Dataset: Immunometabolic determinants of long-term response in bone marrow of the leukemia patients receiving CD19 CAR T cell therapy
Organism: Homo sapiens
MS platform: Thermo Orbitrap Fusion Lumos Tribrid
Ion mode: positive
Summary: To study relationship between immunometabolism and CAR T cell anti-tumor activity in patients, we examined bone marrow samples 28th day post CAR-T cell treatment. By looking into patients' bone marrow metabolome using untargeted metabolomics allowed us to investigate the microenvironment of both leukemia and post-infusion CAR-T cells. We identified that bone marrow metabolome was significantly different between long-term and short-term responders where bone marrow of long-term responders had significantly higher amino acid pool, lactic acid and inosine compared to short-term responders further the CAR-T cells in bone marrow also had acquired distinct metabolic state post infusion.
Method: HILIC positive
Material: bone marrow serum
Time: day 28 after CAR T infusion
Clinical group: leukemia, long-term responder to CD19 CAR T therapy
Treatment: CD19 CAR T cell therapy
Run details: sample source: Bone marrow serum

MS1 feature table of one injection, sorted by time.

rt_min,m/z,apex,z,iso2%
0.93,259.169,3.3e5,-,-
0.93,443.352,2.3e5,-,-
0.93,113.060,1.8e5,-,-
0.93,299.162,1.6e5,-,-
0.94,331.263,8.3e5,-,-
0.94,303.232,6.4e5,-,-
0.94,585.428,5.9e5,-,-
0.94,398.400,5.7e5,-,-
0.94,424.327,4.2e5,-,-
0.94,321.242,3.8e5,-,-
0.94,301.088,3.6e5,-,-
0.94,175.148,3.6e5,-,-
0.94,179.107,2.0e5,-,-
0.95,209.154,1.9e6,-,-
0.95,408.118,1.8e6,-,-
0.95,498.400,1.8e6,-,-
0.95,410.311,1.0e6,-,-
0.95,350.326,8.9e5,-,-
0.95,173.132,8.8e5,-,-
0.95,468.353,8.5e5,-,-
0.95,191.143,7.2e5,-,-
0.95,208.169,6.8e5,-,-
0.95,556.442,6.7e5,-,-
0.95,198.185,6.3e5,-,-
0.95,462.395,4.6e5,-,-
0.95,378.170,4.3e5,-,-
0.95,227.164,3.1e5,-,-
0.95,575.255,2.8e5,-,-
0.95,193.159,2.1e5,-,-
0.95,219.174,1.9e5,-,-
0.95,237.185,1.7e5,-,-
0.95,195.138,1.7e5,-,-
0.96,600.468,1.9e6,-,-
0.96,95.085,1.6e6,-,-
0.96,378.321,1.3e6,-,-
0.96,382.316,1.2e6,-,-
0.96,417.371,1.2e6,1,-
0.96,702.536,1.1e6,-,-
0.96,394.353,1.0e6,-,-
0.96,435.384,9.4e5,-,-
